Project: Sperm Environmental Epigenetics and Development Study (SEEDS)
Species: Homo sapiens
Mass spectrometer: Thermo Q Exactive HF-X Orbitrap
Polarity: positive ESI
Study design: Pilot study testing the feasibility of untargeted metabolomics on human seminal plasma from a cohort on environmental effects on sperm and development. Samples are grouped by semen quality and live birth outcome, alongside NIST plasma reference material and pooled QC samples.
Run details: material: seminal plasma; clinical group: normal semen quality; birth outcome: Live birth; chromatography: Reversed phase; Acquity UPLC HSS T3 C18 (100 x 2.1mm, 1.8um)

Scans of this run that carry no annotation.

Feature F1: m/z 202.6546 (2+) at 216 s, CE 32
over 25%: 112.1122; 129.1387
up to 25%: 58.0657; 84.0805; 85.0760; 146.0965; 156.0855; 156.1379; 189.0002; 192.1018

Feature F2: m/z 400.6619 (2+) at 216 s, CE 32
over 25%: 70.0653; 110.0715; 116.0707
up to 25%: 84.0442; 84.0808; 87.0557; 88.0388; 129.1021; 196.0577; 394.5326

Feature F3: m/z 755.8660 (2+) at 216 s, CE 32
over 25%: 755.8691
up to 25%: 110.0713; 129.1023; 157.0972; 216.0981; 261.1556; 295.1416; 332.1948; 746.8665; 747.3517

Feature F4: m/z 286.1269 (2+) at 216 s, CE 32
over 25%: 70.0654; 116.0708; 255.1105
up to 25%: 112.0877; 129.1039; 169.0321; 207.0938; 302.8125; 412.1931; 413.1784

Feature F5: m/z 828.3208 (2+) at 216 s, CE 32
over 25%: 828.3287
up to 25%: 157.2658; 226.5632; 428.1826; 791.2916; 806.2939; 819.3029; 821.7927; 862.9271; 1253.3523

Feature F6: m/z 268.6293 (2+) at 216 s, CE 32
over 25%: 56.0498; 70.0652; 74.0601; 84.0444; 230.6350; 287.1783; 295.1562; 342.6935; 351.6981; 352.1998

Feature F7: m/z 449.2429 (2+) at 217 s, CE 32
over 25%: 110.0714; 129.1023; 147.0764; 166.0611; 216.1343; 220.1080; 237.1346; 399.7084; 449.2431; 661.3530

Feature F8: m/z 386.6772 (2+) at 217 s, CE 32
over 25%: 72.0809; 84.0809; 87.0554; 88.0394; 110.0715; 129.1024; 130.0657; 209.0557; 227.0662; 375.4977

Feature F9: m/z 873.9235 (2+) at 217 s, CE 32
over 25%: 873.9148
up to 25%: 129.1022; 187.1441; 758.3477; 766.8597; 767.3514; 767.8416; 864.9056; 865.4016; 1532.6724

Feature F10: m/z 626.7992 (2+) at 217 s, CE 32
over 25%: 626.7998
up to 25%: 136.0757; 147.0763; 432.2206; 553.7609; 562.7691; 563.2710; 617.7894; 618.2887; 618.7976

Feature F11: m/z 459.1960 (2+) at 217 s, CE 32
over 25%: 72.0809; 84.0444; 84.0808; 102.0549; 129.1023; 185.0922; 213.0878; 229.0817; 262.1396; 661.3140

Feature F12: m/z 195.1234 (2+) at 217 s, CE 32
over 25%: 84.0445; 84.0808; 86.0966; 105.9348; 140.6046; 149.9614; 163.6075; 167.9719; 212.1395; 238.1550

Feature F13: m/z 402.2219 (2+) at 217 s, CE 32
over 25%: 345.6799; 402.2218
up to 25%: 70.0652; 74.0601; 84.0444; 203.1024; 222.6561; 230.6351; 287.1769; 346.1807

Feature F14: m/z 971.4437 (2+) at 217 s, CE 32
over 25%: 971.4321
up to 25%: 164.1188; 209.1398; 237.1348; 334.1507; 652.2706; 962.4258; 962.9227; 1038.5402; 1290.6262

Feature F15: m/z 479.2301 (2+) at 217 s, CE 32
over 25%: 110.0713; 225.0981; 253.0928; 421.7166; 479.2302
up to 25%: 136.0872; 235.0823; 236.0662; 470.2250; 705.3678

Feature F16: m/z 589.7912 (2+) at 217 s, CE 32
over 25%: 187.1442; 581.2792; 589.7891
up to 25%: 84.0808; 110.0717; 129.1020; 518.9016; 581.7776; 775.8400; 777.8496

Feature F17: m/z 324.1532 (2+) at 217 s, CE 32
over 25%: 70.0653; 88.0392; 95.0605; 110.0713; 187.1083; 269.6820; 278.6876; 301.6907; 302.1936; 433.2068

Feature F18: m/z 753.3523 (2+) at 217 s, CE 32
over 25%: 187.1442; 646.2869; 646.7874; 753.3552
up to 25%: 110.0714; 129.1022; 195.0877; 276.1550; 572.7606; 1291.5616

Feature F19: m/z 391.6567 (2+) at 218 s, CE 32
over 25%: 70.0653; 110.0717; 116.0711; 149.0234
up to 25%: 84.0449; 84.0812; 88.0392; 112.0870; 129.1030; 167.0355

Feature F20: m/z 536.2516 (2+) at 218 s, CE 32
over 25%: 110.0715; 421.7196; 527.2535; 536.2538
up to 25%: 84.0809; 129.1026; 422.2168; 527.7394; 590.3442; 705.3667

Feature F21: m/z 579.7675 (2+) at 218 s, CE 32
over 25%: 110.0714; 579.7686
up to 25%: 84.0809; 129.1024; 253.0931; 465.2379; 465.7346; 571.2560; 677.3784; 792.3962

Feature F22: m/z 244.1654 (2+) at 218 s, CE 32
over 25%: 72.0812; 86.0965; 129.1023; 147.1127; 185.1645; 204.1346; 275.1714
up to 25%: 84.0808; 130.0855; 374.2417

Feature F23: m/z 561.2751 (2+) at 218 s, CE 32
over 25%: 130.0500; 147.0765
up to 25%: 84.0445; 84.0809; 101.0710; 129.1023; 216.1350; 218.1137; 362.1667; 975.4775

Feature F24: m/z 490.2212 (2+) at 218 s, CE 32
over 25%: 110.0714; 490.2201
up to 25%: 129.1022; 223.1548; 251.1512; 253.0917; 368.6602; 426.1744; 432.7080; 433.2093

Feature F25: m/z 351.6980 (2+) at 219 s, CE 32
over 25%: 295.1561; 351.6982
up to 25%: 70.0652; 84.0444; 86.0964; 102.0549; 286.1512; 287.1786; 295.6580; 342.6919

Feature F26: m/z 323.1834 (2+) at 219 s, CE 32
over 25%: 110.0714; 130.0663; 269.1813; 278.1859; 278.6883; 301.1894; 301.6917
up to 25%: 70.0654; 95.0602; 269.6818

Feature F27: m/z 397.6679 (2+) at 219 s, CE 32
over 25%: 70.0652; 84.0810; 110.0719; 129.1025; 253.0925; 397.6651
up to 25%: 72.0812; 84.0447; 115.0870; 262.1362

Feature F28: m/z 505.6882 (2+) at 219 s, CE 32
over 25%: 70.0652; 84.0809; 110.0714; 129.1024
up to 25%: 84.0445; 105.0656; 490.8972; 491.2309; 499.5770; 709.3409

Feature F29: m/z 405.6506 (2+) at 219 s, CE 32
over 25%: 70.0653; 84.0443; 84.0805; 110.0712; 187.1444; 277.1686; 339.1320; 375.8317; 376.1659; 396.6490

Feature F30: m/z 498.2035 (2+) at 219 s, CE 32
over 25%: 70.0652; 84.0807; 110.0714; 129.1023; 483.2282; 483.5607
up to 25%: 136.0870; 164.0821; 476.1929; 492.5680

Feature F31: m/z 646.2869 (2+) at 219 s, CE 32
over 25%: 646.2874
up to 25%: 110.0713; 129.1024; 157.0977; 195.0874; 276.1544; 428.1744; 572.7622; 637.2850; 637.7808

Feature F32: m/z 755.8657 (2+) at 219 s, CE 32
over 25%: 755.8683
up to 25%: 110.0717; 129.1025; 157.0973; 216.0956; 261.1565; 295.1429; 332.1946; 746.8698; 747.3506

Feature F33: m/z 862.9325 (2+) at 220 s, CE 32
over 25%: 755.8709; 862.9244
up to 25%: 129.1022; 187.1441; 261.1554; 332.1950; 747.3533; 756.3606; 756.8520; 854.4317

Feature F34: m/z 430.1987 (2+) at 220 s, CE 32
over 25%: 84.0444; 86.0963; 88.0392; 110.0713; 130.0498; 147.0763; 156.0765; 200.1396; 228.1335
up to 25%: 101.0711

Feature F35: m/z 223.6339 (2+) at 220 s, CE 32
over 25%: 56.0498; 84.0444; 110.0715; 156.0770; 207.0323; 209.0111; 226.0435; 227.0223
up to 25%: 208.0329; 319.1396

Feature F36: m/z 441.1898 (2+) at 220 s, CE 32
over 25%: 70.0652; 84.0809; 86.0968; 110.0721; 129.1028; 187.1441; 516.8950
up to 25%: 84.0447; 101.0712; 517.2302

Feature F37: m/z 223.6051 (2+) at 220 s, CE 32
over 25%: 56.0498; 84.0443; 110.0713; 156.0767; 207.0321; 209.0110; 226.0434; 227.0216
up to 25%: 58.0654; 319.1403

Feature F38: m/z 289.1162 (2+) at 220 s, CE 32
over 25%: 56.8576; 83.9496; 84.0439; 110.0706; 136.0760; 159.4526; 178.0160; 208.0648; 289.1132

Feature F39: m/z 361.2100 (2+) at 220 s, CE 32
over 25%: 84.0808; 110.0714; 130.0658; 133.0604; 201.1248; 286.1767; 311.7973; 312.1269; 346.8064; 361.2087

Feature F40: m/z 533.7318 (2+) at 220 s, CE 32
over 25%: 110.0714; 484.7421; 533.7354
up to 25%: 136.0740; 195.0860; 284.1000; 301.1291; 479.2277; 485.2433; 649.8112

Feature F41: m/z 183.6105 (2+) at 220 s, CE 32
over 25%: 86.0963; 105.9352; 110.0715; 116.0705; 132.9584; 137.0782; 150.9648; 165.0675; 166.0587; 235.1187

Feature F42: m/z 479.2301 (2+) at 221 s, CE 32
over 25%: 110.0715; 253.0931; 479.2285
up to 25%: 84.0443; 84.0810; 225.0998; 421.7178; 462.2387; 470.2218; 705.3656

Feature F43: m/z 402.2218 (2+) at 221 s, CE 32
over 25%: 110.0715; 156.0771; 219.1130; 402.2177
up to 25%: 70.0654; 74.0601; 84.0444; 136.0750; 287.1772; 345.6799

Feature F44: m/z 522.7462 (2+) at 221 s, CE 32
over 25%: 110.0713; 253.0929; 522.7471
up to 25%: 129.1023; 225.0983; 236.0656; 465.2338; 513.7405; 677.3721; 792.3972

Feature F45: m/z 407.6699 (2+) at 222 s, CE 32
over 25%: 70.0653; 88.0394; 116.0706
up to 25%: 84.0446; 102.0549; 140.0346; 157.0610; 355.6402; 386.2148; 501.2395

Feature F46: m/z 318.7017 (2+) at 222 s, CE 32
over 25%: 86.0965; 110.0716; 156.0769; 256.1859; 265.1907; 296.7069; 297.2090
up to 25%: 265.6927; 352.2512; 507.3160

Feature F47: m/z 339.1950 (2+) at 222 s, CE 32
over 25%: 72.0808; 74.0060; 84.0807; 106.0499; 110.0716; 116.0710; 170.0820; 200.0394; 217.0633
up to 25%: 70.0652

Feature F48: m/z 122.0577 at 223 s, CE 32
over 25%: 90.9033; 95.0491; 122.0604
up to 25%: 72.9370; 113.0181

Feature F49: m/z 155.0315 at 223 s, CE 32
over 25%: 90.9034; 106.9435; 108.9595; 113.0190; 141.0137
up to 25%: 93.9359; 95.0083; 122.9286; 123.0028; 140.9400

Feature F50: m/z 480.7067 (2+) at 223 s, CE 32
over 25%: 84.0447; 84.0812; 110.0724; 127.0870; 129.1035; 136.0757; 450.1972; 450.7026; 458.7086; 459.2120

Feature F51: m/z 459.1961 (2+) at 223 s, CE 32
over 25%: 72.0806; 84.0445; 84.0809; 102.0550; 129.1024; 185.0923; 213.0872; 229.0818; 262.1399; 661.3179

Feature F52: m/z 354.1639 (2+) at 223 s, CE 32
over 25%: 60.0443; 70.0649; 84.0446; 84.0808; 110.0713; 129.0654; 136.0756; 163.0712; 403.3631; 488.4610

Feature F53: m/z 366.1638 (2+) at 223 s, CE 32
over 25%: 72.0808; 84.0450; 84.0808; 88.0393; 129.1026; 215.0668; 239.1515; 240.1348; 372.1882; 373.1703

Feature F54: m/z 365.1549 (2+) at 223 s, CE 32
over 25%: 70.0655; 84.0444; 110.0720; 129.1034; 163.0743; 255.0455; 347.0345; 371.1502; 445.7402; 724.2469

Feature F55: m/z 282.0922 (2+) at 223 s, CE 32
over 25%: 84.0810; 300.0627
up to 25%: 110.0724; 156.0773; 237.1609; 251.1581; 280.1909; 284.0305; 285.0104; 409.2670

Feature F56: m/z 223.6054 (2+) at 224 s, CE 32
over 25%: 178.0724; 207.0324; 209.0112; 226.0437; 227.0219
up to 25%: 56.2569; 73.0470; 208.0324; 210.0112; 228.0230

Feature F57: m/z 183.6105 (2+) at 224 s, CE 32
over 25%: 86.0967; 104.9638; 105.9350; 110.0720; 116.0709; 132.9582; 137.0795; 150.9673; 166.0572; 235.1190

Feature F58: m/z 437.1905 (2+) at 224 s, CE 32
over 25%: 84.0446; 110.0714; 136.0758; 437.1907
up to 25%: 102.0550; 129.1024; 167.0909; 195.0857; 276.1549; 317.1552

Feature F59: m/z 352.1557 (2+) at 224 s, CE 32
over 25%: 84.0809; 110.0715; 136.0756; 330.1606
up to 25%: 84.0444; 102.0554; 129.1026; 162.0918; 195.0866; 330.6619

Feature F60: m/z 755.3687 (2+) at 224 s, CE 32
over 25%: 755.3727
up to 25%: 110.0713; 129.1024; 130.0498; 195.0856; 240.1340; 661.3273; 712.3556; 746.8627; 798.3884

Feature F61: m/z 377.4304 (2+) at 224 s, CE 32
over 25%: 70.0652; 84.0449; 101.0710; 110.0716; 187.1440
up to 25%: 84.0808; 86.0964; 129.1024; 215.1380; 229.9490

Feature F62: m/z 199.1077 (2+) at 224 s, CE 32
over 25%: 86.0963; 121.0762; 163.0867; 181.0971; 184.9688; 199.1079; 247.1194
up to 25%: 110.0717; 135.0915; 221.1032

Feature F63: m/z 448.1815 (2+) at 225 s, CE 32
over 25%: 72.0809; 110.0714
up to 25%: 84.0445; 88.0394; 136.0754; 159.0765; 165.0543; 182.0813; 564.5870; 564.9142

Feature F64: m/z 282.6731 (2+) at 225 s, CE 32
over 25%: 137.0458; 285.0100; 300.0621; 301.0606
up to 25%: 72.0809; 84.0808; 156.0778; 251.1591; 268.9793; 282.6695

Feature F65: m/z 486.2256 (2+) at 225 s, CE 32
over 25%: 110.0714; 136.0754; 195.0628
up to 25%: 84.0444; 182.0813; 196.0667; 209.1401; 254.1367; 255.1395; 482.2162

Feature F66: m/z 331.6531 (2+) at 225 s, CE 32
over 25%: 140.9631; 152.0716; 156.9578; 184.9533; 202.9633; 288.0899
up to 25%: 129.1026; 183.1130; 309.7033; 378.1986

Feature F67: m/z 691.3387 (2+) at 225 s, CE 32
over 25%: 691.3406
up to 25%: 110.0715; 129.1023; 218.1499; 634.7962; 635.2967; 646.8208; 682.3197; 682.8266; 1171.5618

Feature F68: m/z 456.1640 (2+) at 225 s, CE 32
over 25%: 110.0718; 382.6360; 456.1617
up to 25%: 70.0654; 84.0449; 262.6025; 263.0936; 383.1340; 391.6417; 826.3011

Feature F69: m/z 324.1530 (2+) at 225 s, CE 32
over 25%: 70.0653; 72.0810; 88.0391; 187.1081; 433.2014
up to 25%: 84.0445; 102.0554; 127.0840; 196.0615; 434.2101

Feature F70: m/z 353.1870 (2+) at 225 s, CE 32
over 25%: 130.0655; 132.0809; 143.0452; 274.1182; 276.1666; 295.6738; 353.1872; 404.2613
up to 25%: 88.0393; 159.0915

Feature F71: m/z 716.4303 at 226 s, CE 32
over 25%: 195.0628; 254.1362
up to 25%: 166.0836

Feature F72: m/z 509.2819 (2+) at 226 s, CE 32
over 25%: 84.0808; 129.1023; 240.1342; 509.2827
up to 25%: 186.1238; 419.2240; 500.2774; 500.7773; 548.2684; 647.3342

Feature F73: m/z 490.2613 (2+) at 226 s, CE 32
over 25%: 259.1139; 374.6874
up to 25%: 141.5244; 185.5511; 194.5561; 226.9995; 229.5772; 258.6146; 259.6155; 375.1823

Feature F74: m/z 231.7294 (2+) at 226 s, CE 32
over 25%: 85.0284; 173.0807
up to 25%: 60.0810; 144.1017

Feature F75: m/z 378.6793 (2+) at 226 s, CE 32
over 25%: 70.0651; 74.0601; 84.0443; 110.0714; 156.0767; 203.1032; 231.0966
up to 25%: 101.0711; 102.0545; 526.2557

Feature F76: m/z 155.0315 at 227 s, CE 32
over 25%: 106.9436; 108.9594; 113.0189; 141.0134
up to 25%: 90.9034; 93.9360; 95.0082; 122.9284; 123.0032; 140.9401

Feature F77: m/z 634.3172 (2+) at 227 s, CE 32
over 25%: 129.1023; 634.3179
up to 25%: 102.0551; 110.0716; 130.0502; 147.0766; 195.0845; 234.1086; 419.2249; 556.2852

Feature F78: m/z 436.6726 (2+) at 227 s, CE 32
over 25%: 70.0653; 84.0444; 101.0714; 163.0722; 181.0612; 185.0922; 227.0662; 260.1260; 355.1241
up to 25%: 199.0725

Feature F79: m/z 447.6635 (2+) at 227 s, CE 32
over 25%: 70.0653; 72.0810; 84.0443; 101.0712; 181.0612; 185.0553; 227.0645; 355.1256; 369.1379; 540.1991

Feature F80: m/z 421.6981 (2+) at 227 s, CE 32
over 25%: 74.0600; 84.0807; 106.0498; 110.0711; 120.0808; 129.1021; 140.0713; 203.1028; 231.0984; 612.2991

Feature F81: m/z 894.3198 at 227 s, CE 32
over 25%: 381.1522; 668.2560; 894.3238
up to 25%: 225.0946; 277.0927; 294.1166; 503.1489; 607.2151; 650.2535; 651.2397

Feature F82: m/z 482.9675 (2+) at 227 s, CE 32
over 25%: 84.0445; 110.0716
up to 25%: 70.0652; 72.0812; 84.0807; 126.0551; 129.1023; 136.0750; 209.1410; 237.1371

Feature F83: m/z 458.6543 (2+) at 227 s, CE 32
over 25%: 84.0442; 110.0707; 129.1027; 458.6544
up to 25%: 70.0656; 72.0810; 84.0807; 227.0672; 449.6281; 894.3015

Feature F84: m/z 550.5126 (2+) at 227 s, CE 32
over 25%: 84.0808; 110.0716; 120.0809; 129.1022; 534.9434; 535.2729; 535.5983
up to 25%: 84.0442; 528.9400; 529.2692

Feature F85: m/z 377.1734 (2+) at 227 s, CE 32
over 25%: 84.0808; 87.0553; 88.0394; 95.0608; 110.0714; 136.0869; 164.0821; 263.1487; 361.9208; 366.1753

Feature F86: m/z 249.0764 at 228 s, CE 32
over 25%: 249.0765
up to 25%: 203.0910; 231.0661

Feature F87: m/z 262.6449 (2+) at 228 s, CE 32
over 25%: 60.0446; 70.0652; 86.0965; 110.0714; 166.0615; 173.1286; 187.1077; 234.1238; 251.1502; 324.1663

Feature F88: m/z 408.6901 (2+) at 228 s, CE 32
over 25%: 84.0441; 84.0807; 129.1024; 408.6888
up to 25%: 72.0809; 240.1347; 243.0986; 271.0932; 363.1700; 373.1728

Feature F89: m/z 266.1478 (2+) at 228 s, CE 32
over 25%: 70.0651; 84.0443; 86.0965; 200.6006; 203.0885; 248.0782; 257.1428; 257.6397; 383.1675; 403.2279

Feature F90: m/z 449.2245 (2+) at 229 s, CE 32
over 25%: 72.0809; 110.0716; 360.6559; 427.1714; 427.6694
up to 25%: 84.0443; 136.0749; 159.0766; 369.6592; 418.1690

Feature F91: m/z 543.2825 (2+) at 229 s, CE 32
over 25%: 84.0445; 84.0805; 110.0712; 129.1021; 237.1341; 543.2785
up to 25%: 101.0705; 166.0599; 525.7708; 534.2616

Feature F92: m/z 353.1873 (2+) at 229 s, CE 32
over 25%: 130.0652; 143.0448; 274.1172; 276.1675; 295.6723; 353.1883; 404.2637
up to 25%: 88.0397; 132.0808; 159.0922

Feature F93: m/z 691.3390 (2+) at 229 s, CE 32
over 25%: 691.3395
up to 25%: 101.0708; 110.0713; 129.1018; 230.1133; 561.7485; 634.7969; 635.3009; 646.8226; 682.3380

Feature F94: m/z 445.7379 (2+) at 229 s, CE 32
over 25%: 70.0656; 84.0811; 86.0965; 110.0715; 129.1033; 445.7386
up to 25%: 84.0449; 187.1425; 302.7884; 810.9193

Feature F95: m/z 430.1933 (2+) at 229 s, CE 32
over 25%: 84.0445; 84.0808; 129.1024; 154.0501; 240.1346; 262.1397
up to 25%: 72.0810; 134.0457; 239.1501; 373.1735

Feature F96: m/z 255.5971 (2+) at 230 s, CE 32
over 25%: 72.0808; 129.1023; 192.0544; 240.1340; 247.0837; 255.5972; 257.1607; 272.0439
up to 25%: 84.0809; 174.0452

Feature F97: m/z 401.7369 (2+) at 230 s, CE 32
over 25%: 84.0808; 129.1023; 204.1345; 392.7315
up to 25%: 240.1343; 315.1661; 333.1772; 393.2326; 401.7365; 545.3270

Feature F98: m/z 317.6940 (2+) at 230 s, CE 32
over 25%: 84.0808; 286.1783; 317.6941
up to 25%: 110.0714; 130.0864; 255.1787; 264.1839; 272.1808; 295.1846; 350.2322

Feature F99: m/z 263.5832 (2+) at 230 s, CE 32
over 25%: 72.0809; 118.0863; 169.0516
up to 25%: 232.0685; 240.5805; 266.0582; 284.0694; 311.0809; 312.0646; 337.0955

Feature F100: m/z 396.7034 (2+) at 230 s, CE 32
over 25%: 130.0654; 132.0811; 143.0454; 274.1191; 396.7032; 491.2934
up to 25%: 88.0393; 129.1024; 159.0918; 339.1893

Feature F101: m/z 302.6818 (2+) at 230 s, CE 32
over 25%: 72.0809; 85.0285; 110.0716; 113.0598; 156.0771; 171.1488; 197.0805; 243.0871
up to 25%: 251.1497; 406.2176

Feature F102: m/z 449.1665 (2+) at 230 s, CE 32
over 25%: 72.0810; 84.0451; 84.0811; 110.0714; 360.6549; 369.6591; 418.1690; 427.1690; 427.6662
up to 25%: 418.6646

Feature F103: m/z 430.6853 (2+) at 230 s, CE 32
over 25%: 84.0444; 84.0811; 129.1023; 154.0499; 240.1348; 262.1401
up to 25%: 72.0810; 239.1510; 373.1750; 546.2955

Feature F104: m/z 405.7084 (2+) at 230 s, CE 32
over 25%: 84.0447; 84.0807; 86.0965; 110.0715; 129.1021; 164.0820; 383.7128
up to 25%: 102.0545; 156.0758; 327.1693

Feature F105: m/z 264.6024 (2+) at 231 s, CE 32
over 25%: 72.0809; 118.0863; 129.1025; 192.0520; 254.0327; 255.5979; 257.1612; 272.0436
up to 25%: 225.5985; 247.0295

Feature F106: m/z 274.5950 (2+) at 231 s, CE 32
over 25%: 71.0491; 85.0285; 113.0596; 214.5734; 215.0918; 235.5782
up to 25%: 60.0809; 131.0703; 214.0777; 236.0785

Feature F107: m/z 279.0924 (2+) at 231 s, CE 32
over 25%: 72.0809; 263.5834
up to 25%: 84.0810; 118.0865; 129.1022; 149.0241; 169.0512; 240.5819; 311.0791; 337.0948

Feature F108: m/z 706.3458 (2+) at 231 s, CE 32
over 25%: 187.1441; 599.2795; 599.7756; 706.3466
up to 25%: 101.0710; 110.0714; 157.0977; 215.1391; 590.2730; 1197.5535

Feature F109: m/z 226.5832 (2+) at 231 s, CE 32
over 25%: 72.0806; 129.1028; 228.9989
up to 25%: 70.0652; 84.0806; 192.9819; 208.0319; 210.9881; 230.0085; 284.0669

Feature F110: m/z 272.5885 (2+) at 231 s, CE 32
over 25%: 72.0809; 84.0808; 129.1027; 139.0868; 192.0552; 256.0983; 257.1617; 258.1648; 258.8996; 265.1036

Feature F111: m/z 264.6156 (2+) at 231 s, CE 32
over 25%: 72.0809; 118.0865; 129.1020; 176.9877; 192.0508; 247.0301; 255.5985; 257.1609; 272.0448
up to 25%: 225.6008

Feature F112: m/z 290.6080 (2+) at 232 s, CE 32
over 25%: 84.0808; 214.5742; 218.8670; 235.5794; 236.0824; 244.5858; 274.5921
up to 25%: 130.0869; 245.0885; 251.5924

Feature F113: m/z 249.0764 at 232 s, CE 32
over 25%: 249.0764
up to 25%: 90.0181; 231.0656

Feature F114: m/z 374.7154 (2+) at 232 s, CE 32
over 25%: 110.0714
up to 25%: 70.0651; 84.0805; 86.0964; 129.1020; 156.0773; 173.1286; 251.1507; 413.5414; 551.2794

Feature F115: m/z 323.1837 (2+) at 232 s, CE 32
over 25%: 72.0809; 129.1024; 269.1811; 278.1863; 301.1889
up to 25%: 95.0604; 110.0716; 269.6794; 278.6866; 301.6901

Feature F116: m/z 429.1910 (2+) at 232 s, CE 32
over 25%: 86.0967; 88.0394; 110.0716; 185.0561; 429.1908
up to 25%: 203.0661; 231.0626; 314.1657; 349.6479; 627.3210

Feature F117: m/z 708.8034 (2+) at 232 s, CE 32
over 25%: 185.0921; 230.1137; 260.1244
up to 25%: 119.0820; 157.0973; 195.0765; 344.1565; 347.1572; 600.7839; 1157.4872

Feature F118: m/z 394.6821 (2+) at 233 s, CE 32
over 25%: 84.0445; 84.0808; 86.0965; 102.0549; 110.0719; 129.1024; 136.0751; 195.0858; 385.6765; 394.6851
